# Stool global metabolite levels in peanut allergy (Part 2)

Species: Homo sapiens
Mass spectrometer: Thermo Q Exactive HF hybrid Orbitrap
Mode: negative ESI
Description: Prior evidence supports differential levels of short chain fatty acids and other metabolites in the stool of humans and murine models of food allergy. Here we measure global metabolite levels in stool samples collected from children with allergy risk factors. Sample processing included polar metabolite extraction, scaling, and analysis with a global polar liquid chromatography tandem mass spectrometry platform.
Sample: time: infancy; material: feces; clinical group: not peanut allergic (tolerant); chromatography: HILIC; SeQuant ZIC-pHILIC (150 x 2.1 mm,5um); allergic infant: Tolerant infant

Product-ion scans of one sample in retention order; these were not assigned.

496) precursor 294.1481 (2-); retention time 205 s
High, above 33% of base peak: 122.0603 294.1484 255.1507 124.0759 287.1407 289.1564 257.1663
Mid, 8-33%: 120.0810 420.2305 253.1713 376.2398 422.2458 245.1658 95.0366 243.1506
Low, below 8%: 166.0872 94.0653 466.2366 107.0370 241.1349 164.0711 256.1537 464.2210 240.1275 297.1618 122.0962 59.0129 378.2548

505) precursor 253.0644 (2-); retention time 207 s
High, above 33% of base peak: 253.0649
Mid, 8-33%: 96.9591 79.9563
Low, below 8%: 80.9642 409.1690 245.0860 95.9512 425.1672

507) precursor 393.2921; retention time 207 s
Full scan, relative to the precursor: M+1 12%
High, above 33% of base peak: 393.2928

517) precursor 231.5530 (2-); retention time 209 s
High, above 33% of base peak: 231.5532 96.9591
Mid, 8-33%: 79.9564 80.9642 368.1255
Low, below 8%: 382.1418 366.1449 98.9552 383.1472 81.9519 97.9583

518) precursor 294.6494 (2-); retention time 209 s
High, above 33% of base peak: 294.6500 122.0603 124.0759 256.1544
Mid, 8-33%: 257.1660 289.1562 255.1504 287.1403 120.0810 288.1440 290.1600 123.0633 258.1700 421.2339 95.0364 467.2408 377.2435
Low, below 8%: 125.0790 121.0841 423.2465 253.1709 59.0125 379.2615 166.0872 243.1515 422.2445 465.2223 376.2412

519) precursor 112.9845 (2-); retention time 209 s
High, above 33% of base peak: 68.9947
Low, below 8%: 112.9846

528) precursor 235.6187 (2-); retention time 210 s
High, above 33% of base peak: 235.6194
Mid, 8-33%: 96.9591
Low, below 8%: 79.9563 330.1470 374.2785 95.9512 329.1416 98.9548 97.9579

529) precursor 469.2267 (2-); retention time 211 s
High, above 33% of base peak: 469.2273 96.9591
Low, below 8%: 79.9563

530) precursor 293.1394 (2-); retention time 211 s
High, above 33% of base peak: 122.0602 255.1510 293.1406 287.1413
Mid, 8-33%: 124.0759 120.0811 253.1338 231.6056 243.1494 241.1338 121.0523 96.9586 285.1234
Low, below 8%: 123.0675 183.7827 95.0366 253.1708 79.9560 166.0862 240.1261 107.0367 115.0387 96.2249 86.3664 177.0917 83.4497 107.8834 77.9432

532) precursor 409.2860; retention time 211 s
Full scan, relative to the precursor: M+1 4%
High, above 33% of base peak: 409.2874
Low, below 8%: 391.2864 69.0335

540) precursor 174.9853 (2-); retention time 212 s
High, above 33% of base peak: 112.9847 68.9947

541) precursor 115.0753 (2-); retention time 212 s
High, above 33% of base peak: 115.0756
Low, below 8%: 68.9947

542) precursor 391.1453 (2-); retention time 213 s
High, above 33% of base peak: 409.2989

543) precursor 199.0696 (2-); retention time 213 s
High, above 33% of base peak: 93.0336
Mid, 8-33%: 79.9563
Low, below 8%: 96.9592 163.0757 95.0491 123.0443

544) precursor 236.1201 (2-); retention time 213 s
High, above 33% of base peak: 236.1183
Mid, 8-33%: 98.9543
Low, below 8%: 96.9591 98.9626 331.1429 81.9521 373.2752 79.9563

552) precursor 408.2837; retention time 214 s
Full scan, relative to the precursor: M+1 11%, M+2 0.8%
High, above 33% of base peak: 408.2846
Low, below 8%: 69.0337

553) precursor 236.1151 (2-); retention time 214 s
High, above 33% of base peak: 236.1182
Mid, 8-33%: 98.9547 96.9591
Low, below 8%: 98.9630 331.1413 81.9522 79.9563

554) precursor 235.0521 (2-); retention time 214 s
High, above 33% of base peak: 96.9591
Low, below 8%: 79.9563 95.9513

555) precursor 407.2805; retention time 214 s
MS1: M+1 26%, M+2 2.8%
High, above 33% of base peak: 407.2811
Low, below 8%: 300.3277

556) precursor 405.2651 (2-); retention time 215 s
High, above 33% of base peak: 405.2656
Low, below 8%: 123.0804 69.0335 300.3294

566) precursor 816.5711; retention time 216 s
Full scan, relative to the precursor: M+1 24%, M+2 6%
High, above 33% of base peak: 407.2812 408.2846
Mid, 8-33%: 816.5734
Low, below 8%: 69.0335

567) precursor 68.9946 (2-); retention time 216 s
High, above 33% of base peak: 68.9947

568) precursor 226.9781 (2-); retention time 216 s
High, above 33% of base peak: 112.9847 68.9947

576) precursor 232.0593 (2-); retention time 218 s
High, above 33% of base peak: 232.0594 96.9591
Low, below 8%: 79.9563 367.1590 255.1750

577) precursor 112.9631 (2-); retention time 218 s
High, above 33% of base peak: 68.9947

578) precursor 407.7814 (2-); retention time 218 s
High, above 33% of base peak: 69.0336

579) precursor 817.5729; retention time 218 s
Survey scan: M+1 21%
High, above 33% of base peak: 408.2846 407.2812 409.2873 817.5766
Low, below 8%: 69.0335

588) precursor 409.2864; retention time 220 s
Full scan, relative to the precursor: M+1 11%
High, above 33% of base peak: 409.2874
Low, below 8%: 69.0334

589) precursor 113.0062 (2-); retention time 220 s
High, above 33% of base peak: 68.9947

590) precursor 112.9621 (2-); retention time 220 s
High, above 33% of base peak: 68.9947

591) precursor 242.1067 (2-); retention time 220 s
High, above 33% of base peak: 242.1074
Mid, 8-33%: 96.9591
Low, below 8%: 387.2555 79.9561 343.1212

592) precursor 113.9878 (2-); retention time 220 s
High, above 33% of base peak: 68.9947 69.9980
Mid, 8-33%: 113.9880

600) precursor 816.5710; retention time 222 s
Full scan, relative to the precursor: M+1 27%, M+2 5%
High, above 33% of base peak: 407.2812 408.2845
Mid, 8-33%: 816.5735

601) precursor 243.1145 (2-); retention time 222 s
High, above 33% of base peak: 243.1150
Mid, 8-33%: 96.9591
Low, below 8%: 79.9564 98.9552 345.1352 427.2151 300.3745 389.2696

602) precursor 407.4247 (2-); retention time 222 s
High, above 33% of base peak: 69.0335

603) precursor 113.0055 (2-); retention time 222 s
High, above 33% of base peak: 68.9947

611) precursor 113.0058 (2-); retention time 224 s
High, above 33% of base peak: 68.9947

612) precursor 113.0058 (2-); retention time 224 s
High, above 33% of base peak: 68.9947

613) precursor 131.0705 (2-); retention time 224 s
High, above 33% of base peak: 131.0706 85.0649
Mid, 8-33%: 68.9946

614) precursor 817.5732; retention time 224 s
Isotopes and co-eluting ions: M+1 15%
High, above 33% of base peak: 408.2846 407.2811 409.2876 817.5765
Low, below 8%: 69.0333

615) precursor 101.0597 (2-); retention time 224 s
High, above 33% of base peak: 101.0598
Low, below 8%: 56.9947 60.9920 76.9672 84.1598 80.3779 80.4068 76.8059 84.1932 83.9201 86.3640 83.9432 70.1911 89.6434 84.2138 80.1765

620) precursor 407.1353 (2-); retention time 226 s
High, above 33% of base peak: 69.0336

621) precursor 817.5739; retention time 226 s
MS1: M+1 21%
High, above 33% of base peak: 408.2845 407.2811 409.2874 817.5761

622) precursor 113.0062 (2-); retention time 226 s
High, above 33% of base peak: 68.9947

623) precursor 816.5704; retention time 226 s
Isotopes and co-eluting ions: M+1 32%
High, above 33% of base peak: 408.2844 407.2811
Mid, 8-33%: 816.5738
Low, below 8%: 69.0335

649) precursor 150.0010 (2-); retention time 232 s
High, above 33% of base peak: 150.0013 107.0367
Low, below 8%: 108.0445 132.0451

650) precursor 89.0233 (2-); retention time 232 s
High, above 33% of base peak: 89.0234
Low, below 8%: 91.5039 71.0126 87.0069 76.2292 83.1904 58.9372 83.2025 61.9916

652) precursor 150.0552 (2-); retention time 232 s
High, above 33% of base peak: 150.0554 107.0367
Low, below 8%: 108.0444 132.0444

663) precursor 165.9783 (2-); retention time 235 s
High, above 33% of base peak: 165.9786
Mid, 8-33%: 134.0062 57.9746
Low, below 8%: 79.9563 102.0340 63.9437

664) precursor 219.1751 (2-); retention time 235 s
High, above 33% of base peak: 219.1755
Low, below 8%: 73.0284 145.0135 91.0389 133.3258 133.0647 83.4035 99.0074 76.2609 83.3931 86.3608 87.2470 107.8762 121.7787 79.7368 100.8572 183.7270 101.0234 53.9018 83.3641 83.6531 158.6003 131.7120 83.3264 73.0333

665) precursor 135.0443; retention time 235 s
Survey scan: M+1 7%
High, above 33% of base peak: 91.0539 135.0438
Mid, 8-33%: 95.9509 73.0044 75.9581
